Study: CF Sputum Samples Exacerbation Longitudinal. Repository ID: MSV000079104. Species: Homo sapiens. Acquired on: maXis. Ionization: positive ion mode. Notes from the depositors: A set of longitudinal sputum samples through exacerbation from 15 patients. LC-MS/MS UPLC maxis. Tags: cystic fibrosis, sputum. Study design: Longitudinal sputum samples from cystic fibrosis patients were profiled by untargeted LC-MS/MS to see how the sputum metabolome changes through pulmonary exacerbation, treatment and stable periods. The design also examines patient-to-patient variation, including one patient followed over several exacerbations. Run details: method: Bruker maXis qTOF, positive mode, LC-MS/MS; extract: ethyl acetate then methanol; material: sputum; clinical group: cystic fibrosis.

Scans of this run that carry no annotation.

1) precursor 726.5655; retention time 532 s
strong (>30%): 146.9858 339.2939 542.4952 666.4896 667.4977
medium (5-30%): 164.0098 184.0768 337.2965 361.2811 528.8125 543.4932 545.4769 585.5278 587.5437 588.5609 668.4969 669.4907 726.5630

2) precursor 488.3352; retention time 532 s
strong (>30%): 150.1312 488.3354
medium (5-30%): 177.1212 200.9478 201.9563 240.9169 275.1581 291.1644 294.9359 312.8849 333.1852 350.3176 374.9095 376.9121 380.8790 398.8835 416.2799 484.2954

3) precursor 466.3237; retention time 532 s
strong (>30%): 466.3203
medium (5-30%): 153.0840 156.0232 203.9977 262.9208 308.9126 329.2084 329.2396 330.2498 360.2846 388.0082 393.2317 397.2357 403.2957 418.7850 437.2586
weak (<5%): 327.3478 339.2465

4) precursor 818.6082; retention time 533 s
strong (>30%): 184.0760 754.5361 757.5164 816.5877
medium (5-30%): 186.0851 204.1058 219.1055 226.9606 537.3730 635.5280 695.4999 696.4555 757.5758 759.5353 780.5425 809.5984 816.5062 818.6026

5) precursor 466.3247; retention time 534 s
strong (>30%): 97.1041 135.0019 165.1648 175.1455 262.9303 266.1675 282.9574 329.1615 329.2424 330.2564 355.2705 371.2423 379.8504 384.1837 427.3484 443.1671 450.4405 463.3080

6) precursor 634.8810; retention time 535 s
strong (>30%): 226.9534
medium (5-30%): 158.9679 240.9188 263.2695 294.9406 314.2099 355.1692 362.8618 362.9232 433.1856 464.3712 495.9667 502.7979 566.5702 575.3392 581.2401 598.9142 628.1293

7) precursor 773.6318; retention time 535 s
strong (>30%): 184.0751
medium (5-30%): 185.0791 362.9318 773.6350
weak (<5%): 770.5867 771.5151 771.5917

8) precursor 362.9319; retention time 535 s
strong (>30%): 158.9664 226.9491 240.1502 299.0550 300.8882
medium (5-30%): 215.1174 264.9351 282.1946 282.8637 291.0693 295.9381 296.8770 315.7959 316.8684 360.1562 361.2398 361.2864 361.3621

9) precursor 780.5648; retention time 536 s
strong (>30%): 146.9841 184.0753 226.9511 735.5416 777.5596 780.5709
medium (5-30%): 158.9648 164.0133 186.0727 266.2584 270.9848 294.9393 337.2758 373.8968 460.8441 519.8124 625.7772 725.5416

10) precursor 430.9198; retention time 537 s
strong (>30%): 129.9875 158.9660 179.0014 196.9980 250.8799 311.2908 358.2665
medium (5-30%): 159.9656 180.0066 198.9666 226.9535 248.0666 257.1124 325.2770 337.2005 346.2136 361.2183 387.2872

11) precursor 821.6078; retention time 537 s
strong (>30%): 184.0753 821.6091
medium (5-30%): 111.1180 158.9629 185.0747 197.1321 226.9544 250.1743 376.9044 459.2791 661.7773 746.7330 754.5460 759.5314 759.5762 763.5718 819.5590 819.6229

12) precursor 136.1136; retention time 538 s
strong (>30%): 106.0640 120.0819 121.0895 122.0888 136.1168
medium (5-30%): 92.0472 94.0688 95.0849 107.0689 116.0491 123.0928 134.1004

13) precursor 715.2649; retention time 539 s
strong (>30%): 184.0763 337.2690 575.5206 577.5226 715.2625
medium (5-30%): 120.0580 125.0035 231.1473 288.9308 327.1534 339.2897 540.8016 557.8310 564.3554 657.4735 666.4650 685.2509 693.3602

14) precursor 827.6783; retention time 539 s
strong (>30%): 184.0744
medium (5-30%): 146.9827 158.9604 164.0031 185.0794 186.0873 222.0138 288.9274 333.1089 353.3076 377.2329 438.3455 466.2430 666.2646 770.4669 823.6571 824.6663 825.4172

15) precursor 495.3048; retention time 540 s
strong (>30%): 495.3020
medium (5-30%): 90.9811 95.0888 158.9626 193.0874 197.0846 211.0907 220.9421 222.9430 226.9555 263.1274 266.2714 290.1228 404.3075 480.3355 490.8784 493.3110 493.5453

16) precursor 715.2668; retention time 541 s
strong (>30%): 184.0747 715.2696
medium (5-30%): 146.9827 246.0989 299.1169 323.2165 328.0179 337.2736 338.2714 376.8945 378.2696 398.9034 517.3560 571.5170 575.4935 575.5301 577.5175 675.3292

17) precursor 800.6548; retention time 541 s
strong (>30%): 184.0747 413.2703
medium (5-30%): 124.9968 145.9999 185.0760 186.0847 195.0031 226.9616 276.9371 301.1477 410.3364 414.2674 414.2780 415.2756 611.7477 631.4456 643.2925 737.5238

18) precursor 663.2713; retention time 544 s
strong (>30%): 204.0972 242.1963 265.9630 338.9606 565.2416 621.3232 622.3141 643.2922 646.3252 660.2779 661.4088
medium (5-30%): 270.9815 362.9224 384.1759 404.9000 510.1791 640.3133 661.4907

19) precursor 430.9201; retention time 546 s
strong (>30%): 158.9638 158.9980 184.0719 429.3280
medium (5-30%): 169.1245 226.9532 228.9588 282.8770 293.1885 360.2506 360.3338 369.1325

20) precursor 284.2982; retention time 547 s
strong (>30%): 110.1007 186.0782 204.1456 222.9162 224.2404 266.2841 267.2921
medium (5-30%): 159.9178

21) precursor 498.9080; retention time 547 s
strong (>30%): 158.9646 226.9521
medium (5-30%): 123.0818 144.9389 184.0800 264.2812 272.2968 280.9090 294.9461 300.8810 322.8750 348.0602 361.3252 362.2516 414.7505 443.3598 455.3152 496.5608

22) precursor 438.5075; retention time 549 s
strong (>30%): 438.5084
medium (5-30%): 181.0334 186.2221 187.1548 214.2551 242.2908
weak (<5%): 123.0420 237.1036 271.3223 302.8909 339.2245 346.8619 349.1935 371.1772 407.4630 413.2523 436.2105 436.5140

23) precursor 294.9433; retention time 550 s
strong (>30%): 117.9629 140.1041 153.1332 158.9704 169.0831
medium (5-30%): 90.9773

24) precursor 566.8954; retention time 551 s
strong (>30%): 158.9673 226.9550 565.3250
medium (5-30%): 104.1077 129.0524 135.0065 148.9265 193.0874 209.0312 227.9541 228.9619 237.1036 268.2659 283.1181 359.8617 380.1492 441.3506 499.3720

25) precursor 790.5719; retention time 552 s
strong (>30%): 184.0751 605.5582
medium (5-30%): 107.9644 169.1944 185.0806 208.0110 226.9502 300.9267 456.3202 548.8365 603.5383 606.5553 607.5544 611.5410 731.5028 733.5311 734.5144 790.5834

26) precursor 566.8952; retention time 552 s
strong (>30%): 226.9514
medium (5-30%): 104.1077 124.0618 158.9661 159.9682 228.0924 228.9558 294.9444 296.3286 322.1761 347.2327 362.9300 381.8662 390.3442 390.8595 433.2146 520.8566 563.8544

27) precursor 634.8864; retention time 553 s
strong (>30%): 158.9644 226.9550
medium (5-30%): 150.1248 198.9638 227.9560 267.1327 294.9377 298.9277 301.2030 340.8833 362.9329 365.1324 390.2852 431.2576 454.8822 495.4340 587.8369 613.8120

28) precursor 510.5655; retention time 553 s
strong (>30%): 510.5678
medium (5-30%): 111.1201 142.9407 158.9729 217.1157 226.9547 255.2934 259.2902 282.3080 325.8875 330.9005 363.1651 428.8514 451.5098 462.7344 493.5494 508.4185 508.5441

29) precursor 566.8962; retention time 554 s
strong (>30%): 158.9661 226.9548
medium (5-30%): 228.9457 244.9824 253.1674 263.9319 322.8695 323.8680 325.1801 362.2365 367.1392 390.8620 405.8256 412.8559 430.8691 440.2225 564.2845 565.3818

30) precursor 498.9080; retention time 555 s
strong (>30%): 158.9658 226.9572
medium (5-30%): 156.1400 195.1365 228.9619 242.2923 246.9175 296.9147 298.9311 300.8818 322.8766 351.1823 362.8921 364.8510 371.1580 393.2041 441.2085 482.2916
